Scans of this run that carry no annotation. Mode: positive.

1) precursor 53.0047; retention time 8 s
(53.003,1000)

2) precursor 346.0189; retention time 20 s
(115.116,416); (183.023,289); (196.025,222); (214.040,511); (240.016,220); (241.991,256); (258.023,332); (284.002,540); (285.982,208); (302.012,1000)

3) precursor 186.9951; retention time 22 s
(104.992,869); (112.895,1000); (186.996,139)

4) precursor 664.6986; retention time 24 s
(112.896,349); (114.893,413); (136.941,346); (270.826,275); (286.796,387); (292.873,513); (294.876,564); (296.874,285); (310.841,352); (566.748,1000)

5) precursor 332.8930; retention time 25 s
(136.940,1000); (234.917,674); (332.896,114)

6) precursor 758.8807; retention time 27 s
(300.947,305); (316.919,474); (480.927,345); (496.896,405); (562.907,240); (562.929,391); (578.901,563); (594.872,265); (660.816,228); (758.879,1000)

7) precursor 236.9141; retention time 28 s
(116.968,32); (136.940,460); (138.938,1000); (176.873,114); (195.036,30); (236.913,223)

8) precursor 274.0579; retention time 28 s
(131.082,33); (136.939,102); (191.983,60); (192.038,197); (211.113,63); (257.052,23); (274.060,1000)

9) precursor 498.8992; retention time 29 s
(136.937,247); (136.942,318); (160.900,405); (176.873,1000); (236.914,312); (316.920,258); (334.891,265); (340.880,417); (438.868,668); (460.873,249)

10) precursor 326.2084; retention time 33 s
(59.054,231); (197.081,35); (291.195,43); (309.159,176); (326.210,1000)

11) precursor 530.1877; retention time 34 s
(295.121,88); (296.089,44); (341.112,321); (383.967,265); (409.138,31); (425.959,63); (454.162,139); (456.185,33); (512.176,52); (530.193,1000)

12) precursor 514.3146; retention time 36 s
(83.087,22); (100.114,171); (119.085,78); (124.993,17); (135.082,33); (259.063,18); (380.106,20); (415.211,105); (454.164,37); (514.314,1000)

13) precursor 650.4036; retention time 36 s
(119.087,84); (219.176,1000); (281.145,88); (415.213,668); (432.235,218); (437.195,82); (453.159,195); (454.151,84); (454.176,278); (650.395,803)

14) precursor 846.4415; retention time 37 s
(119.087,132); (135.081,42); (281.139,88); (415.210,1000); (432.237,432); (846.437,155)

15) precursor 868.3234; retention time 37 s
(453.166,1000); (454.170,910)

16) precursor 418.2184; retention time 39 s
(92.062,33); (117.076,38); (119.086,673); (120.089,635); (121.091,129); (135.084,94); (136.085,81); (383.161,34); (401.164,86); (418.218,1000)

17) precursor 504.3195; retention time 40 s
(88.113,495); (89.116,173); (119.089,100); (339.982,34); (383.966,102); (415.203,55); (416.203,50); (444.000,86); (487.225,143); (504.320,1000)

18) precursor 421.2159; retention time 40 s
(119.085,28); (153.071,106); (214.950,34); (240.992,24); (256.998,42); (258.998,25); (275.015,45); (287.146,152); (338.969,115); (421.219,1000)

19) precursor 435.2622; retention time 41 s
(119.086,318); (120.089,269); (121.092,83); (135.080,125); (136.083,122); (137.086,58); (229.002,45); (283.145,45); (284.147,43); (418.219,1000)

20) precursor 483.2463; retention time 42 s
(69.047,575); (119.084,196); (281.129,107); (283.181,216); (284.049,173); (415.212,862); (423.220,330); (429.346,319); (466.075,55); (483.253,1000)

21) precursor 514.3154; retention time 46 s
(83.087,16); (100.112,232); (119.084,99); (135.080,51); (320.090,35); (380.112,35); (415.208,201); (453.142,55); (454.157,210); (514.312,1000)

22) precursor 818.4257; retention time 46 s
(119.086,104); (281.139,55); (331.129,138); (387.193,1000); (404.219,223); (415.210,733); (432.237,250); (782.197,44); (801.391,47); (818.422,239)

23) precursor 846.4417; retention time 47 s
(119.086,106); (281.138,67); (415.210,1000); (432.237,294); (846.440,106)

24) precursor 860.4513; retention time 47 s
(119.084,70); (133.099,53); (415.213,288); (429.225,1000); (432.239,149); (437.192,134); (445.244,72); (446.253,512); (798.170,114); (860.442,176)

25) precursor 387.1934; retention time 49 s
(83.051,36); (175.016,424); (227.049,38); (231.076,85); (275.066,98); (313.118,78); (314.125,216); (331.129,1000); (370.186,269); (387.193,930)

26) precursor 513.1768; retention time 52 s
(185.014,56); (233.047,63); (235.065,31); (245.031,38); (319.081,100); (337.083,31); (379.108,115); (453.157,530); (471.176,35); (513.182,1000)

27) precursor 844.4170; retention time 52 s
(119.087,133); (133.065,59); (263.128,90); (279.125,203); (281.137,66); (413.195,723); (415.210,1000); (430.222,191); (432.240,298); (438.198,52)

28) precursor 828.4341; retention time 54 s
(119.085,212); (263.129,201); (397.200,1000); (414.227,964); (415.212,299); (432.236,133); (828.443,170)

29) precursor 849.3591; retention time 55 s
(416.213,42); (417.217,60); (418.221,33); (435.158,1000); (437.191,320); (453.165,146)

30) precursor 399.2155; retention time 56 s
(98.973,59); (119.086,1000); (159.114,83); (180.982,133); (199.076,56); (235.145,117); (256.965,187); (299.170,325); (338.970,465); (399.217,443)

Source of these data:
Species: Homo sapiens
Time: visit 4
Material: plasma
Clinical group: metabolic syndrome
Title: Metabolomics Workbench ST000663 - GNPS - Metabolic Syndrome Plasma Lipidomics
